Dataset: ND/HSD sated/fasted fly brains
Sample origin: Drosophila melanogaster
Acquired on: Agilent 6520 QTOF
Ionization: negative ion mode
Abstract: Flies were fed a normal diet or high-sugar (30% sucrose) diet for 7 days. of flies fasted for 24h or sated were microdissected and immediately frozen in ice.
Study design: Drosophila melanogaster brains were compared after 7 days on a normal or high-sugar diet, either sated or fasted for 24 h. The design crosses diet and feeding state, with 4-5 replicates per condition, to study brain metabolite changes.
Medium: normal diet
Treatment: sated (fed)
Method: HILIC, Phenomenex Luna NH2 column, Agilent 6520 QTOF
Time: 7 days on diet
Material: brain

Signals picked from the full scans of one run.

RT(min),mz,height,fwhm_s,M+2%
16.13,192.952,8.4e2,15,-
16.16,249.020,7.6e2,10,-
16.16,288.913,6.7e2,10,-
16.23,352.861,6.9e2,10,-
16.25,1030.012,7.7e2,40,-
16.25,192.955,7.6e2,9,-
16.25,176.931,7.4e2,8,-
16.25,190.899,6.5e2,30,-
16.25,222.883,6.5e2,8,-
16.26,288.907,8.6e2,11,-
16.26,134.972,7.0e2,36,-
16.26,335.900,6.6e2,13,-
16.28,150.939,1.1e3,48,-
16.28,212.910,9.3e2,16,-
16.30,234.922,1.6e3,32,-
16.30,248.973,1.4e3,5,-
16.30,196.909,8.2e2,21,-
16.31,1000.925,1.4e3,14,-
16.31,691.976,1.0e3,16,-
16.31,983.999,7.3e2,15,-
16.33,134.935,7.1e2,20,-
16.35,214.914,1.3e3,11,-
16.35,222.886,6.6e2,16,-
16.36,152.932,7.6e2,47,-
16.36,171.136,6.8e2,9,-
16.40,248.870,1.1e3,62,-
16.40,230.859,7.9e2,47,-
16.40,192.951,6.9e2,11,-
16.43,352.855,9.1e2,22,-
16.45,156.987,9.1e2,43,-
16.45,137.936,7.8e2,26,-
16.46,236.862,1.6e3,71,-
16.46,1002.913,8.6e2,8,-
16.48,269.067,1.2e3,8,-
16.50,115.077,7.4e2,8,-
16.53,114.926,1.9e3,92,-
16.53,140.938,1.3e3,66,-
16.53,269.065,1.3e3,17,-
16.53,283.263,7.9e2,22,-
16.53,192.954,7.6e2,18,-
